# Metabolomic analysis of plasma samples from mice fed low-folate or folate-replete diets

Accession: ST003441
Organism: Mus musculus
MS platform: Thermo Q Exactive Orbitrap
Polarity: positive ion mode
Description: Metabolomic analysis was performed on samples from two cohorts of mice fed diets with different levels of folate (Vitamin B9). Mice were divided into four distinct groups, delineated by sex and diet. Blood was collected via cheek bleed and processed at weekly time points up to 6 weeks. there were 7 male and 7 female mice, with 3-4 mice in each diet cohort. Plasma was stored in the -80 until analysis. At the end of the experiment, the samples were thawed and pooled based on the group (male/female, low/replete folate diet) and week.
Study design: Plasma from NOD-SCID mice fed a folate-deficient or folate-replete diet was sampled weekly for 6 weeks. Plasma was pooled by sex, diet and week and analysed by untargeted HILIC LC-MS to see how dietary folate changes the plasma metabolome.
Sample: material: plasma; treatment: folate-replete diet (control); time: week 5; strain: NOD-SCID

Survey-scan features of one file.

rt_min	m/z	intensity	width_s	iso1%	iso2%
2.14	114.091	1.4e7	7	8	-
2.14	130.086	7.4e6	9	5	-
2.14	152.128	5.6e6	9	6	-
2.14	346.222	1.7e6	9	-	-
2.14	533.325	1.5e6	8	30	-
2.14	312.218	1.4e6	6	-	-
2.14	480.278	9.7e5	9	30	-
2.14	516.299	9.3e5	8	40	-
2.14	91.075	8.3e5	8	-	-
2.14	87.511	7.7e5	14	-	-
2.16	283.175	2.8e6	6	13	-
2.16	300.201	2.5e6	6	11	-
2.16	230.175	8.8e5	6	-	-
2.18	248.222	7.7e6	9	14	-
2.18	212.164	3.3e6	6	12	-
2.18	380.255	7.1e5	8	-	-
2.20	302.196	1.4e8	5	16	2
2.20	239.149	2.2e7	5	10	-
2.20	256.175	2.3e6	5	-	-
2.20	133.086	1.2e6	13	-	-
2.20	310.201	1.2e6	6	-	-
2.20	222.058	1.1e6	6	-	-
2.20	198.149	1.0e6	5	-	-
2.20	172.133	1.0e6	347	-	-
2.20	619.163	9.4e5	11	37	-
2.20	426.321	9.0e5	6	-	-
2.20	265.164	7.6e5	5	-	-
2.20	288.217	7.6e5	6	-	-
2.22	218.102	9.7e6	8	11	-
2.22	412.209	2.0e6	9	17	-
2.22	172.060	1.6e6	9	-	-
2.22	402.212	1.2e6	6	18	-
2.22	200.092	7.8e5	7	-	-
2.22	176.092	7.3e5	9	-	-
2.22	172.097	6.8e5	17	-	-
2.26	195.123	7.8e6	15	-	-
2.28	120.081	8.2e5	17	-	-
2.29	247.167	2.9e6	22	13	-
2.29	118.086	1.0e6	119	-	-
2.33	196.126	6.6e5	15	-	-
2.35	95.060	1.0e6	64	-	-
2.37	84.285	1.0e6	38	-	-
2.39	171.113	2.9e6	74	-	-
2.41	246.206	3.6e6	23	14	-
2.41	124.087	3.5e6	41	-	-
2.41	146.980	1.5e6	35	-	-
2.43	73.065	3.6e6	12	-	-
2.63	151.097	4.5e6	18	6	-
2.71	135.102	3.7e7	22	-	-
2.73	73.065	4.0e6	23	-	-
2.73	125.071	2.8e6	11	-	-
2.73	194.081	1.6e6	29	14	-
2.77	204.087	1.8e6	33	-	-
2.83	146.980	1.5e6	16	-	-
2.83	158.045	7.1e5	32	-	-
2.85	202.180	5.9e7	19	12	1
2.85	73.065	3.7e6	12	-	-
2.85	369.351	9.2e5	130	-	-
2.87	85.076	3.2e6	5	-	-
2.87	123.055	2.1e6	4	-	-
2.87	112.087	1.3e6	116	6	-
2.87	126.103	8.3e5	5	-	-
3.01	123.055	2.2e7	11	8	-
3.03	124.087	2.6e6	7	-	-
3.05	73.065	3.7e6	26	-	-
3.05	190.050	7.2e5	17	-	-
3.09	153.066	2.6e6	8	-	-
3.11	246.170	1.8e6	24	13	-
3.17	153.066	3.2e6	11	8	-
3.17	124.087	2.6e6	14	-	-
3.17	247.108	1.4e6	18	17	-
3.21	130.086	3.2e6	8	7	-
3.23	144.982	4.4e6	84	-	-
3.23	146.980	2.0e6	25	5	-
3.25	170.118	7.8e5	25	-	-
3.27	148.097	1.3e6	14	7	-
3.31	125.071	2.9e6	61	-	-
3.41	124.087	2.4e6	6	-	-
3.43	212.091	7.2e5	7	-	-
3.47	171.113	2.8e6	36	-	-
3.51	116.071	1.8e6	17	7	-
3.51	106.086	1.5e6	10	-	-
3.51	88.076	9.4e5	194	-	-
3.53	134.081	4.6e6	13	6	-
3.53	95.060	9.8e5	97	-	-
3.55	135.102	3.6e7	44	-	-
3.55	115.112	1.3e6	150	-	-
3.61	73.065	4.1e6	35	-	-
3.63	104.071	7.0e5	82	-	-
3.71	232.154	1.0e7	26	12	1
3.75	135.102	3.2e7	8	-	-
3.77	144.982	3.6e6	17	-	-
3.77	146.980	1.7e6	28	-	-
3.79	271.075	1.3e6	22	11	5
3.83	168.066	1.0e6	16	11	-
3.83	150.055	7.9e5	16	-	-
3.95	134.060	1.8e6	5	9	-
3.99	124.087	2.6e6	29	-	-
4.05	134.060	3.2e6	11	10	-
4.05	85.076	9.4e5	5	-	-
4.13	124.087	2.6e6	10	-	-
4.23	171.113	2.6e6	28	-	-
4.25	73.065	3.7e6	50	-	-
4.27	114.055	1.5e6	20	-	-
4.29	139.050	1.3e6	7	8	-
4.37	139.050	1.5e6	10	7	-
4.43	130.086	3.8e6	13	-	-
4.45	85.076	1.8e6	6	-	-
4.51	130.086	4.3e6	5	-	-
4.51	177.095	3.6e6	12	-	-
4.53	114.066	4.0e6	5	-	-
4.55	135.102	3.5e7	44	-	-
4.55	84.044	1.5e6	14	5	-
4.61	176.092	6.1e7	24	8	1
4.61	130.050	1.1e7	24	6	-
4.61	130.086	5.4e6	10	6	-
4.61	220.118	4.0e6	30	10	1
4.65	258.170	5.0e6	13	14	2
4.65	159.065	1.1e6	23	10	-
4.67	218.139	8.5e6	25	10	1
4.67	124.087	2.9e6	12	-	-
4.67	166.073	7.9e5	22	7	-
4.69	117.085	3.0e7	17	4	-
4.69	114.066	1.7e7	16	4	-
4.75	114.091	2.7e6	8	-	-
4.81	129.105	3.6e6	5	-	-
4.81	162.076	1.7e6	17	8	-
4.81	226.082	1.2e6	18	10	-
4.87	135.102	3.6e7	61	-	-
4.87	114.091	2.6e6	8	-	-
4.87	85.076	2.1e6	6	-	-
4.95	114.091	2.8e6	42	-	-
4.99	124.087	4.0e6	38	7	-
4.99	175.110	1.2e6	20	-	-
4.99	85.076	9.1e5	7	-	-
5.01	229.155	6.7e5	25	13	-
5.03	166.086	3.9e7	20	10	-
5.03	120.081	3.8e7	19	8	-
5.03	129.105	1.6e7	19	-	-
5.03	176.114	1.6e7	22	-	-
5.03	73.065	3.7e6	14	-	-
5.03	149.060	7.0e5	20	11	-
5.05	214.091	3.3e6	194	8	-
5.05	118.065	8.0e5	22	-	-
5.07	128.101	1.2e6	18	-	-
5.11	212.095	7.0e7	195	7	-
5.11	125.071	3.0e6	134	-	-
5.15	121.084	2.1e6	10	-	-
5.19	120.102	7.7e5	12	-	-
5.21	95.060	1.1e6	17	-	-
5.23	171.113	3.1e6	68	-	-
5.37	112.051	2.7e6	12	4	12
5.39	137.046	7.7e6	12	5	-
5.39	73.065	3.6e6	17	-	-
5.39	146.980	1.8e6	92	-	-
5.43	132.102	2.2e6	5	-	-
5.47	139.119	7.7e5	5	-	-
5.53	86.096	7.0e6	8	-	-
5.59	132.102	1.8e7	7	-	-
5.61	115.112	1.2e6	325	-	-
5.71	133.105	2.1e6	17	3	-
5.71	209.092	6.8e5	20	15	-
5.73	132.102	3.0e7	15	0	-
5.73	136.105	2.2e6	7	-	-
5.73	92.110	2.1e6	8	-	-
5.75	76.076	6.1e6	6	-	-
5.75	139.119	5.5e6	17	-	-
5.77	86.096	1.4e7	12	-	-
5.86	76.076	1.1e7	15	4	-
5.90	130.050	1.2e6	6	-	-
5.92	124.087	2.6e6	8	-	-
5.94	202.119	8.5e5	18	13	76
5.96	204.123	9.4e7	19	10	1
5.96	124.087	2.8e6	5	-	-
6.00	85.028	7.8e5	12	-	-
6.02	145.050	9.9e5	15	-	-
6.02	116.071	9.1e5	17	-	-
6.04	162.076	9.6e6	17	6	1
6.04	130.050	2.0e6	13	6	-
6.04	194.085	7.3e5	119	13	-
6.12	135.102	3.8e7	101	-	-
6.12	86.096	1.7e7	15	5	-
6.12	139.119	7.6e6	17	-	-
6.12	73.065	4.3e6	18	-	-
6.12	92.110	3.9e6	6	-	-
6.12	747.270	1.2e6	17	46	17
6.14	117.091	2.9e6	910	-	-
6.16	137.046	2.6e7	18	-	-
6.16	124.087	2.7e6	14	-	-
6.16	307.044	1.9e6	18	13	7
6.16	383.217	7.6e5	106	-	-
6.18	291.070	4.7e6	17	13	-
6.18	150.058	1.6e6	5	-	-
6.20	269.088	3.1e6	18	-	-
6.20	125.071	2.7e6	65	-	-
6.22	118.086	1.1e8	15	6	-
6.22	198.087	2.1e6	15	12	-
6.24	104.053	1.8e6	5	-	-
6.30	473.178	9.4e5	11	23	-
6.36	248.149	9.9e5	18	13	-
